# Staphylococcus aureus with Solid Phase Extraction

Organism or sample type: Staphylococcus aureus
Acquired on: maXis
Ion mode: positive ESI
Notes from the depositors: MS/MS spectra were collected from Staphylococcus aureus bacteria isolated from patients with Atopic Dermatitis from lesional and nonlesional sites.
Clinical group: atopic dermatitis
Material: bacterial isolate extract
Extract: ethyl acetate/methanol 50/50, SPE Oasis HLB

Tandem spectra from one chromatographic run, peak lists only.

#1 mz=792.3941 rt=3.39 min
# M/Z;Relative intensity
792.3912;100.0
790.4267;44.5
633.3331;16.6
549.2795;26.0
548.2749;45.5
445.2432;27.3
389.9194;16.9
384.2380;27.9
383.2236;29.5
326.1645;48.3
326.1229;19.8
299.1706;20.7
298.1713;34.2
269.1525;20.7
266.1153;19.8
247.1451;21.0
245.1266;44.5
234.1317;20.1
227.1064;52.7
217.1313;41.1
199.1153;16.6
155.0813;16.6

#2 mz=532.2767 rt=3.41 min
# M/Z;Relative intensity
529.3932;21.7
484.9338;24.6
445.2306;13.5
445.1944;20.5
444.2392;22.5
443.2391;66.4
415.2574;18.0
388.0268;14.8
367.1426;15.6
359.1199;21.7
349.9840;22.5
339.2400;16.8
339.0624;17.2
331.1549;52.4
330.1463;100.0
311.0388;21.3
304.1639;21.7
302.1545;21.3
285.1960;22.9
224.0984;20.5
187.1077;18.4
181.0979;20.9

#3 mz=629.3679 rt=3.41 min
# M/Z;Relative intensity
629.3728;100.0
535.0862;15.9
472.2450;16.2
373.2221;21.0
370.2037;15.9
343.1293;17.5
328.2224;80.9
284.1427;30.4
257.1380;17.2
231.1661;24.6
231.0989;15.5
230.0843;15.2
212.1480;18.1
211.1484;35.3
185.0951;18.4
184.1485;14.9
183.1487;25.6
172.1434;14.9
155.0774;15.5
147.0783;25.2
130.0584;20.4
127.0857;18.1

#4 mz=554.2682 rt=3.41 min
# M/Z;Relative intensity
554.2628;100.0
543.3185;8.4
483.2204;7.9
466.0493;10.3
465.2191;8.9
437.2183;10.3
363.0088;16.6
337.2190;11.9
321.2061;14.9
319.1548;8.2
298.8708;14.7
258.0573;11.9
244.1036;20.0
230.1140;39.6
227.1627;8.6
217.1351;9.8
215.1405;11.7
213.0838;16.6
158.0848;14.7
148.0588;10.0
136.0536;10.7
86.0620;11.7

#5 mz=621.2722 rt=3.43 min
# M/Z;Relative intensity
621.2725;100.0
558.0178;9.9
475.9975;14.0
471.1958;6.7
413.9805;6.1
401.1649;8.0
393.9677;7.4
373.9652;5.7
332.9406;7.2
331.9498;5.5
311.9818;6.2
290.9254;11.5
269.9382;6.1
265.9499;6.7
254.9284;15.4
248.9764;6.5
228.9114;6.2
227.9259;10.4
225.9286;5.7
204.9681;6.9
200.1386;5.7
167.0280;6.4

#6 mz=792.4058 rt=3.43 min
# M/Z;Relative intensity
790.4113;100.0
733.3560;16.0
686.8672;15.1
629.3467;20.0
548.2620;31.7
479.2672;15.7
385.9751;21.1
384.2284;16.6
383.2324;21.7
340.1590;22.6
328.1830;16.0
326.1704;42.3
326.1298;15.4
322.1689;15.1
247.1418;20.9
245.1236;15.7
244.1336;15.4
230.1125;15.1
229.1603;23.7
227.1052;43.4
217.1333;23.1
177.1001;14.8

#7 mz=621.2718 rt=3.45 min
# M/Z;Relative intensity
621.2799;100.0
540.0151;51.2
527.1912;12.7
459.0001;11.8
455.9877;19.1
453.9843;11.2
378.9724;12.0
336.9486;10.6
333.9523;10.8
288.9373;11.2
285.9486;10.6
274.9370;15.1
254.9278;17.0
248.9028;10.6
244.1312;10.8
231.0248;13.5
229.1549;13.5
228.9135;23.2
206.9643;15.1
187.1024;10.6
165.9471;11.4
148.0817;11.8

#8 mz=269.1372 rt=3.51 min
# M/Z;Relative intensity
269.1363;100.0
267.1138;9.2
250.9711;13.5
229.0119;16.7

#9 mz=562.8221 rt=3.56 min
# M/Z;Relative intensity
555.3347;7.7
472.2886;12.1
472.2445;13.4
463.7527;7.3
455.2644;24.7
427.2708;8.8
405.2079;8.1
345.1860;17.9
344.1807;100.0
342.1793;23.1
326.1701;16.0
247.1329;7.0
245.1281;30.5
229.1189;11.1
227.1014;20.0
217.1340;16.9
200.1461;8.7
199.1447;53.6
199.1092;24.9
195.1105;8.7
171.1486;33.4
118.0861;25.0

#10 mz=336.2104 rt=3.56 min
# M/Z;Relative intensity
296.2051;21.1
279.1702;8.9
271.1636;12.1
245.1252;15.8
231.1436;6.7
217.1349;17.4
200.1552;9.4
199.1425;89.0
195.1109;59.8
183.1343;8.9
171.1498;53.6
169.1343;7.6
168.1193;7.2
167.1122;8.4
133.1027;7.6
132.1013;100.0
126.0502;7.4
121.0871;7.6
120.0814;95.5
98.0620;9.9
86.0975;38.3
86.0831;7.4

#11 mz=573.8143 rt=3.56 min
# M/Z;Relative intensity
527.2059;9.5
526.2520;11.8
509.2442;14.9
508.2439;10.4
508.1910;12.4
494.2315;13.0
480.2527;28.6
474.7469;44.5
472.2870;11.1
455.2615;10.2
455.1512;10.9
426.2180;16.8
384.2104;19.1
366.1698;14.9
344.1909;17.3
246.1409;14.7
221.0881;11.1
217.1322;20.4
200.1476;12.8
199.1431;47.2
171.1486;100.0
167.1169;15.3

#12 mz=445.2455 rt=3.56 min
# M/Z;Relative intensity
399.2043;25.8
384.2434;25.3
383.2243;53.6
365.2186;25.8
305.1797;13.2
286.1688;27.2
270.1618;11.1
265.1327;13.4
264.1451;34.3
263.1396;85.9
247.1309;12.8
245.1285;42.8
235.1449;100.0
233.1381;11.1
230.1538;14.3
230.1343;11.9
229.1579;94.2
217.1300;43.2
213.1261;11.5
212.0746;13.6
136.0698;18.5
116.0738;12.8

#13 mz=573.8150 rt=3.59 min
# M/Z;Relative intensity
573.8199;22.8
552.2246;20.7
529.7785;17.2
494.2724;27.6
474.7260;37.6
443.2189;29.0
394.2448;16.9
344.1703;25.9
312.1637;29.3
291.1357;27.6
248.1175;20.0
245.1367;17.6
229.1240;17.6
220.1143;20.0
214.1134;20.0
213.1284;19.0
209.0881;17.6
200.1565;19.7
199.1467;100.0
172.1532;15.9
171.1454;82.8
171.1210;20.0

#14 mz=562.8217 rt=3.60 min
# M/Z;Relative intensity
555.3682;19.3
463.7539;22.3
455.2653;19.3
427.2718;19.0
358.2120;19.0
345.1906;19.6
345.0391;18.2
344.1858;100.0
342.1848;39.4
245.1296;51.6
230.1062;20.1
229.1335;17.9
227.0999;19.3
215.1521;19.8
200.1436;29.6
199.1436;75.0
172.1569;26.9
171.1477;26.1
171.1274;17.4
119.0822;20.4
118.0880;57.6
101.0736;17.9

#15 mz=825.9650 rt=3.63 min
# M/Z;Relative intensity
825.9547;100.0
823.3115;4.6
822.0065;6.8
751.2791;4.6
725.4120;4.8
694.9607;4.9
693.9268;7.3
681.8295;6.5
599.2639;4.6
581.9362;5.2
516.1208;5.9
480.5519;5.3
458.2194;4.4
280.1595;4.6
271.0551;4.6
268.0992;4.3
256.9657;4.9
247.8896;4.4
245.9364;4.3
235.1218;5.8
184.1052;4.6
125.0583;5.2

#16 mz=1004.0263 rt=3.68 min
# M/Z;Relative intensity
944.9871;17.3
944.9266;6.4
943.9995;100.0
943.9114;7.4
943.7796;5.6
880.2716;8.5
802.0242;10.1
759.3140;9.5
705.2905;13.2
677.9289;6.8
632.8781;10.5
603.2104;6.4
549.2357;8.0
542.2233;8.9
477.0375;9.9
458.2400;9.7
424.2249;6.8
377.2058;9.9
291.1333;7.4
245.1277;10.3
235.1242;8.9
171.0401;10.5

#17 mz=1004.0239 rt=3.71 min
# M/Z;Relative intensity
946.0121;6.3
945.9874;6.5
944.9906;22.3
943.9949;100.0
935.3569;8.5
899.4987;5.9
824.7980;9.6
789.9916;6.9
783.0612;6.7
696.2535;7.8
595.2416;6.7
539.3090;13.2
489.0941;6.5
480.9899;11.7
467.0454;6.3
424.8588;8.9
394.2111;5.9
388.1706;14.8
342.1914;6.9
290.1101;6.1
229.1475;11.3
169.0550;5.9

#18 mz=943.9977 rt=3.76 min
# M/Z;Relative intensity
943.9868;100.0
893.1216;9.8
768.7173;19.9
767.0043;15.0
766.4404;16.4
759.6688;10.5
714.4114;14.7
666.7609;12.2
647.3032;22.7
640.3047;18.5
620.0132;14.0
576.8146;13.3
537.3055;15.0
426.0362;16.4
425.2505;14.0
375.1222;16.1
339.2061;28.7
287.1747;14.7
258.1096;14.0
247.1608;13.6
199.1098;9.4
181.0971;18.5

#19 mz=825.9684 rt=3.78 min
# M/Z;Relative intensity
825.9630;100.0
816.9470;6.6
726.4250;19.2
725.4235;49.8
723.3768;7.1
707.4154;10.8
693.9326;9.7
626.3959;6.7
528.2895;7.6
469.9170;12.5
456.2614;8.4
455.2496;10.2
369.2464;6.5
355.8990;8.6
344.1769;16.6
331.1596;10.8
299.1699;7.0
245.1279;9.9
228.9033;7.9
227.0647;7.0
197.1274;7.2
171.9604;6.2

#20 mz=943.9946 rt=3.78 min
# M/Z;Relative intensity
943.9943;100.0
816.4526;5.4
767.9724;5.0
691.8879;5.1
662.2427;6.0
657.2138;8.2
645.2923;5.1
640.3674;9.2
620.3510;4.8
572.2523;5.8
502.7703;5.4
432.1985;7.8
409.2259;7.3
344.1941;5.1
324.2195;5.8
296.2028;9.4
256.0316;4.8
252.1390;7.2
245.0973;5.0
230.1184;7.3
200.1471;11.1
197.1280;11.5

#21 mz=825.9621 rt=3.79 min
# M/Z;Relative intensity
825.9705;100.0
726.4254;20.9
725.4278;64.6
626.3542;13.6
583.3252;12.9
581.9230;13.0
472.2394;13.0
427.2581;8.4
395.2666;9.8
344.1852;35.6
342.1828;9.0
331.1684;10.6
296.1990;18.1
274.0972;7.7
263.9018;11.4
245.8864;9.3
245.1319;8.8
230.1152;15.7
229.9220;8.4
227.0979;8.8
197.1234;10.7
169.1356;9.5

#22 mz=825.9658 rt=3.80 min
# M/Z;Relative intensity
825.9646;100.0
726.4279;21.8
725.4235;17.7
710.6707;7.6
694.9575;7.2
693.9460;13.3
627.3596;9.9
469.9149;9.1
427.2684;9.9
357.9064;8.6
345.1943;8.0
342.1834;9.1
331.1571;8.7
326.1625;7.6
249.1089;8.1
245.8966;12.0
241.1600;7.2
235.0775;7.6
230.1155;8.4
199.0998;9.7
197.1237;7.3
148.0616;10.3

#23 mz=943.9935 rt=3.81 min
# M/Z;Relative intensity
943.9930;100.0
941.4817;11.3
871.4810;13.1
775.8875;8.2
764.4086;7.6
703.4239;13.5
657.9822;9.0
588.2940;9.6
545.9720;7.6
509.2230;11.9
486.2274;7.6
458.1876;9.8
440.2499;16.2
440.1549;8.8
428.7953;12.7
398.1661;9.6
358.1920;9.2
344.1811;8.2
303.1166;12.9
292.1022;7.6
248.9195;13.3
238.0445;12.7

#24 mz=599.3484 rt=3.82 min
# M/Z;Relative intensity
573.3458;7.8
572.3439;18.5
527.2827;5.8
475.2878;7.6
474.2779;34.4
473.2775;100.0
395.2533;6.3
376.2178;25.9
342.1739;8.6
331.1562;10.1
296.1999;10.5
280.1619;6.1
279.1656;5.0
245.1272;7.5
230.1110;19.3
217.1349;6.2
202.1131;5.9
199.1071;6.4
197.1272;10.7
169.1357;10.0
126.0592;5.5
116.0730;5.4

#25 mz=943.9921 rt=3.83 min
# M/Z;Relative intensity
943.9960;100.0
909.4156;8.5
881.3233;7.2
858.8487;10.7
745.2599;10.2
677.0364;7.3
672.7310;6.6
661.2811;8.1
657.9793;9.8
594.3612;7.9
439.1504;6.8
424.5032;14.1
365.2045;8.7
364.2538;8.7
326.1385;7.0
321.1199;7.3
300.1213;11.9
285.1699;9.0
284.1461;13.2
280.1600;9.2
226.1171;10.9
216.1447;7.2

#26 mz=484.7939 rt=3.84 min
# M/Z;Relative intensity
479.3135;14.3
478.3020;17.8
474.3280;14.8
474.2759;32.3
473.2742;99.6
468.3151;12.0
397.2515;65.1
396.2653;12.0
395.2575;23.1
369.2486;37.4
353.2095;15.5
346.2042;17.3
345.7180;16.2
342.1823;40.2
298.1751;20.3
298.1404;21.0
296.2075;14.8
279.1665;21.7
233.1520;14.1
197.1316;14.1
172.1064;12.5
132.1032;100.0

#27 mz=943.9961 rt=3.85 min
# M/Z;Relative intensity
943.9946;100.0
923.0027;7.8
916.4758;5.8
873.0417;10.2
633.3775;6.2
472.2812;8.5
462.1514;4.4
431.1779;4.5
411.1795;7.1
391.0857;4.9
390.2257;7.9
383.2130;6.6
356.2190;4.9
342.9799;5.0
321.9125;5.6
296.8639;4.8
289.8279;4.4
231.0902;6.6
230.0977;6.5
213.0645;8.2
205.1106;5.8
198.1118;8.3

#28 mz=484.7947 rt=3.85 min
# M/Z;Relative intensity
473.2727;56.6
468.3045;15.2
398.2559;17.3
397.2385;44.6
376.2140;25.9
346.2238;11.4
342.1809;26.4
299.1769;25.4
298.1763;41.0
297.6854;19.8
296.1916;14.6
280.1640;31.2
279.1678;41.9
279.1319;11.0
278.1471;15.2
199.1076;63.7
192.1191;14.2
171.1106;13.3
133.1080;10.4
132.1013;100.0
120.0815;29.0
86.0963;22.9

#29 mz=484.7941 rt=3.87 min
# M/Z;Relative intensity
475.2836;8.5
473.2807;20.7
419.2437;8.0
407.2452;7.9
399.2661;5.6
397.2444;18.9
395.2537;7.9
376.2223;15.2
342.1783;8.0
298.1724;8.4
297.6992;6.9
297.1751;7.1
281.1721;5.8
279.1743;28.1
279.1325;5.6
199.1061;28.8
195.1086;5.8
169.1370;5.8
132.1028;100.0
120.0821;18.0
111.0465;7.0
86.0985;15.2

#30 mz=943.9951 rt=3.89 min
# M/Z;Relative intensity
943.9969;100.0
908.8775;15.8
874.3401;11.7
809.0905;11.2
789.9758;14.0
649.0496;11.0
629.3016;9.2
583.2980;9.4
579.1273;10.3
554.1348;12.6
551.2836;11.2
480.4905;18.5
468.1501;12.1
465.0571;8.5
460.1760;12.1
454.8602;9.2
439.2904;9.2
410.8626;8.9
366.2179;8.5
341.1649;8.5
319.0851;10.5
198.1225;8.2

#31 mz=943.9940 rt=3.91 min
# M/Z;Relative intensity
943.9932;100.0
940.9952;10.0
912.7172;7.6
866.1899;7.0
678.9850;8.2
678.9334;13.3
676.7271;12.9
657.9220;6.8
557.7274;12.7
454.2509;11.7
438.9507;9.6
438.1646;10.4
423.1935;7.8
410.2349;7.4
407.1909;10.0
332.1685;9.8
306.1011;7.2
245.1152;9.2
217.1296;8.2
214.0854;10.6
211.1514;8.2
197.1284;8.8

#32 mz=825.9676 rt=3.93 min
# M/Z;Relative intensity
825.9731;100.0
822.0596;11.2
822.0137;12.6
779.4085;9.1
677.9694;12.8
671.0382;10.3
655.3387;8.5
529.7789;8.3
483.9627;9.3
451.9210;10.5
434.9495;12.6
427.8997;8.1
383.9764;8.5
340.8903;8.5
339.0905;8.7
315.8923;10.1
303.9300;15.5
287.1386;10.1
263.9009;10.1
245.8979;14.3
245.1165;16.9
190.1288;8.7

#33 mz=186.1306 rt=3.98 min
# M/Z;Relative intensity
164.1185;16.7
163.1162;100.0
151.1523;13.4
145.1073;29.4
124.0905;16.5
99.0625;12.9

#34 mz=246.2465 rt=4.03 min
# M/Z;Relative intensity
219.0966;94.3
206.1190;48.6
124.0902;100.0

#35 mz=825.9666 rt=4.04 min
# M/Z;Relative intensity
825.9599;100.0
823.3903;7.6
693.9355;17.1
691.8893;7.2
638.3740;10.3
583.8685;10.7
581.9344;10.9
541.2885;7.4
469.9442;8.0
467.9260;13.0
447.9056;8.9
403.9468;8.9
394.2272;8.2
357.9002;15.7
317.9315;9.5
281.8401;7.0
272.1018;9.1
270.0878;7.2
261.8876;10.7
258.9657;7.6
230.1161;9.5
225.9272;10.9

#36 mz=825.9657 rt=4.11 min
# M/Z;Relative intensity
825.9574;100.0
824.3447;8.6
713.9499;6.8
693.9329;12.5
630.9127;10.4
606.3094;7.0
581.9697;7.8
581.9285;7.0
579.9390;6.8
571.7448;8.0
556.2513;9.0
481.6942;7.3
469.8976;9.8
460.2578;7.8
358.9005;8.3
337.8903;6.8
268.9915;7.3
263.8943;7.0
261.9057;8.0
246.8800;7.3
245.8972;18.4
193.0830;11.9

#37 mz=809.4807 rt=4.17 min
# M/Z;Relative intensity
801.4838;3.2
751.4308;4.9
620.3058;3.2
572.3310;8.2
475.2947;6.7
474.2799;22.5
473.2765;100.0
473.2089;7.3
416.2481;3.7
409.2559;4.0
376.2350;7.1
365.2175;4.9
361.1882;3.0
342.1839;4.2
308.1881;3.3
295.1739;3.5
279.1676;9.1
263.1465;3.8
245.1337;4.9
217.1369;3.8
211.1413;4.1
183.1500;5.5

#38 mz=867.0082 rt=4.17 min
# M/Z;Relative intensity
688.2402;3.5
671.4064;3.4
638.3563;4.8
573.3436;5.9
572.3446;5.9
555.3362;3.7
475.2826;5.3
474.2769;27.3
473.2766;100.0
426.2738;3.2
377.2241;4.3
376.2220;11.5
376.1882;3.2
343.1918;5.2
342.1838;6.2
308.1913;7.3
279.1724;7.5
245.1245;5.9
228.1339;5.9
217.1377;3.7
200.1413;12.1
195.1113;3.5

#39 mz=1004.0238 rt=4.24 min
# M/Z;Relative intensity
1002.4705;6.8
946.0020;4.8
945.0134;11.1
944.9723;5.3
944.8937;4.3
943.9821;100.0
943.8123;11.1
904.8561;5.3
888.8185;7.8
682.3365;13.4
540.9446;9.1
504.2596;7.8
461.1898;6.5
456.3863;4.8
394.7328;4.3
374.2335;5.5
257.1610;8.3
205.0983;9.6

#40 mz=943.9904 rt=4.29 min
# M/Z;Relative intensity
943.9939;100.0
935.4159;5.2
929.1003;7.2
899.4147;13.3
723.5239;11.7
699.3099;6.3
665.3030;5.2
638.3285;6.6
631.7155;11.7
626.9206;8.7
610.3029;5.1
519.0571;7.0
486.7563;9.1
480.9764;11.7
424.9778;7.7
363.1980;6.8
324.9453;8.4
273.1367;10.0
271.1478;12.1
251.1290;11.0
211.1486;8.4
191.9331;8.7

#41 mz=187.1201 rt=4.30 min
# M/Z;Relative intensity
187.1196;100.0
182.6812;4.2
169.0843;6.5

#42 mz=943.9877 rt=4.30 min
# M/Z;Relative intensity
943.9875;100.0
939.6852;8.5
872.0120;10.5
827.3782;5.0
819.3794;7.0
659.2271;8.1
644.0159;5.1
640.7837;5.6
633.1349;4.2
621.3375;6.0
616.3323;6.2
586.1458;5.3
576.1229;5.4
557.1212;5.3
511.0944;8.4
505.2508;5.1
486.2734;4.5
473.2876;5.9
447.2224;7.6
285.1088;7.4
278.1807;9.5
232.2497;4.8

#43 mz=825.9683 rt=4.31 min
# M/Z;Relative intensity
825.9688;100.0
670.9585;8.2
581.9152;11.7
581.3971;8.7
561.9264;6.4
532.9979;8.5
469.9201;6.6
444.1028;8.2
402.8814;6.6
364.9030;7.7
357.9070;7.0
357.2189;7.7
265.8756;8.5
264.9052;8.2
263.9054;6.4
252.9773;6.0
250.9075;8.2
245.8870;13.0
245.1162;7.7
243.9052;7.0
199.0868;6.1
173.0609;7.1

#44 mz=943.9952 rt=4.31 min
# M/Z;Relative intensity
943.9891;100.0
898.4969;8.7
888.4152;4.3
786.4433;4.4
777.1361;5.6
772.1939;7.6
767.9647;3.1
747.3372;2.6
516.7888;10.5
508.1511;4.4
488.0899;4.3
479.0276;10.2
465.9212;3.0
459.1573;4.6
384.2233;6.9
376.8997;4.1
341.2003;3.1
287.1337;7.1
277.8960;8.6
157.0839;10.9
131.0079;3.8
111.0449;8.1

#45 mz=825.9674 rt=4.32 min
# M/Z;Relative intensity
825.9669;100.0
737.3408;6.5
711.9491;4.3
699.3469;4.2
685.0774;4.4
668.7891;4.7
582.9336;5.8
581.9171;7.7
471.9067;8.9
469.9090;8.2
418.4342;5.2
384.3091;6.1
377.9163;6.4
349.1797;5.6
339.9000;4.9
337.9035;5.7
337.2162;4.5
256.9491;6.0
245.9360;4.6
201.0861;4.1
185.9457;4.7
177.9852;5.0

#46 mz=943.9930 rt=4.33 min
# M/Z;Relative intensity
943.9905;100.0
941.4589;3.9
939.8719;2.8
936.7499;3.0
935.7039;1.7
908.1474;5.2
768.3882;3.0
748.7512;6.6
681.2947;3.4
658.6511;5.2
578.3198;8.6
576.0139;4.7
453.1607;5.3
427.3765;1.7
427.3167;2.8
421.2616;6.7
299.1077;6.1
205.1107;8.3

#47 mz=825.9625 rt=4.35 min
# M/Z;Relative intensity
825.9647;100.0
806.2845;9.3
723.8271;12.4
695.3970;10.2
693.9464;22.1
581.9709;10.8
581.9194;13.7
537.2001;11.7
482.9715;10.4
451.9091;10.0
443.2751;10.6
369.7541;15.4
360.1876;8.9
359.2209;9.3
357.9062;12.4
336.8763;11.3
264.8818;10.4
263.9077;12.4
247.8954;10.8
230.9933;9.8
229.9060;13.0
186.0210;9.5

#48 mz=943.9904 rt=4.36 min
# M/Z;Relative intensity
944.0032;100.0
940.9966;8.7
931.9866;5.7
913.0014;4.7
884.8568;5.0
881.0023;4.0
880.6004;6.9
802.8866;4.2
799.3506;8.0
797.3358;3.1
770.9201;3.1
728.8354;9.2
677.9595;4.7
629.9626;9.4
546.9781;6.6
537.2569;6.4
413.1584;7.3
402.8541;10.6
295.1325;4.2
235.1149;7.1
227.1748;3.8
155.8171;3.3

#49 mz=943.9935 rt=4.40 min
# M/Z;Relative intensity
943.9972;100.0
825.4271;2.0
798.4935;3.9
777.7747;2.6
772.9042;5.8
737.0916;5.7
704.2725;6.8
676.9990;4.7
651.2469;8.7
620.2554;4.8
602.1508;7.6
586.7529;3.1
412.0951;2.6
409.4052;2.6
409.2436;4.8
287.9301;8.2
174.1017;5.5
115.1088;2.2

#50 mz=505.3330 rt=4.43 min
# M/Z;Relative intensity
505.3366;100.0
503.2655;13.9
464.1530;7.9
431.1680;5.8
410.0028;11.3
390.0966;10.3
371.1872;6.0
308.8829;15.6
222.8896;15.6
218.9212;8.6

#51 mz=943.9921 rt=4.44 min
# M/Z;Relative intensity
943.9998;100.0
941.4893;4.8
898.9503;7.4
791.0200;8.6
788.3938;4.2
761.4346;5.7
700.3667;9.0
657.9373;7.1
645.3093;5.2
574.8916;6.1
546.8522;5.5
475.1946;5.5
453.9603;5.9
435.2541;7.4
427.2618;10.0
407.1301;6.6
315.1235;9.0
267.0397;6.9
245.1122;4.0
213.0954;7.3
213.0723;6.9
192.0671;8.6

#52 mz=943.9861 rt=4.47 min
# M/Z;Relative intensity
943.9865;100.0
927.3619;4.1
927.0273;2.9
907.4103;6.8
826.7090;4.1
702.2877;10.2
680.2623;7.7
630.9293;8.8
557.2415;9.3
479.2565;9.7
381.2037;15.2
372.2160;13.1
369.1908;10.6
366.9613;10.2
303.1295;5.9

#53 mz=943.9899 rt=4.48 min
# M/Z;Relative intensity
943.9832;100.0
940.9739;7.6
931.3251;13.8
922.0164;9.7
902.7234;10.2
896.4423;10.7
769.2769;10.0
741.0350;7.8
735.0427;8.6
701.3582;5.5
670.0536;3.6
557.2527;8.6
533.2148;7.8
480.9915;8.6
434.2081;13.1
422.1672;8.1
411.1642;11.9
353.8386;6.9
275.1190;8.6
245.1030;3.3
243.1365;8.8
231.1102;10.0

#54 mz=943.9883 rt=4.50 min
# M/Z;Relative intensity
943.9947;100.0
942.4590;3.7
922.9857;6.1
922.0392;3.3
886.9525;4.6
792.4161;4.8
655.3725;5.8
635.3028;2.9
564.9755;8.7
541.2234;3.3
486.0610;5.7
456.9769;10.2
453.9148;5.5
453.2579;2.4
448.8983;4.8
426.1668;4.7
386.9505;9.5
300.1348;5.4
213.1159;5.7
198.0825;9.8

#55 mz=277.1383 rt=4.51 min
# M/Z;Relative intensity
277.1424;100.0
233.1429;23.3
105.0724;13.6

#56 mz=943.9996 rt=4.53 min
# M/Z;Relative intensity
943.9981;100.0
941.9534;5.5
928.3864;3.6
851.0151;3.5
848.2844;6.3
797.4747;3.8
760.7916;5.0
659.4113;4.4
621.2491;4.6
596.7628;3.0
596.0414;5.0
559.2842;5.5
546.1812;4.6
525.2260;4.3
487.1796;9.3
336.6902;5.9
306.8706;6.5
268.9411;6.7
202.0958;4.8
155.0684;6.6

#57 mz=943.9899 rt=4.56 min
# M/Z;Relative intensity
943.9848;100.0
941.4791;6.6
932.1034;5.5
922.0122;4.5
901.3674;9.7
878.9189;5.7
862.0255;7.6
804.8143;5.5
670.3911;9.9
616.7489;8.6
549.0486;6.8
520.7704;2.5
510.7764;6.6
396.8070;7.8
355.0587;6.4
346.0432;9.9
213.1065;5.1
145.0709;5.5

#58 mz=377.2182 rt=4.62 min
# M/Z;Relative intensity
377.2229;100.0
375.2307;7.1
361.3518;9.9
335.2417;8.4
290.9021;6.3
245.1685;2.9
238.8929;3.6
238.1170;4.4
174.9173;4.9
98.9171;4.5
80.9486;11.5

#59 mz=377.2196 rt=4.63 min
# M/Z;Relative intensity
377.2153;100.0
271.9550;10.4

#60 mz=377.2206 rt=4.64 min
# M/Z;Relative intensity
377.2223;100.0
375.2014;15.5
375.0565;4.2
359.0223;7.7
355.1964;4.6
337.1995;9.0
314.0918;13.4
259.0626;9.4
245.0756;10.6
176.8769;17.3
113.0625;10.9

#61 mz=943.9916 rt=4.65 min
# M/Z;Relative intensity
943.9852;100.0
790.0426;2.4
737.0490;3.8
677.9798;5.1
674.9277;3.9
599.4063;8.5
581.3865;6.3
501.1418;3.7
423.9037;3.1
229.1930;2.7
199.1104;6.0
197.0187;6.5
125.0550;6.0

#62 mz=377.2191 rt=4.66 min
# M/Z;Relative intensity
377.2194;100.0
375.2116;19.8
358.2123;7.4
335.0081;10.0
315.0445;3.2
249.1464;8.7
242.9433;6.8

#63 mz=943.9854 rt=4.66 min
# M/Z;Relative intensity
943.9984;100.0
838.4058;7.5
676.1052;3.4
583.3107;8.2
579.2593;5.0
572.2635;3.8
513.8074;7.0
473.2884;11.5
456.9726;7.7
439.3496;7.0
415.1171;10.1
347.1024;4.6
237.1700;6.9
174.1077;8.0
113.0594;10.3
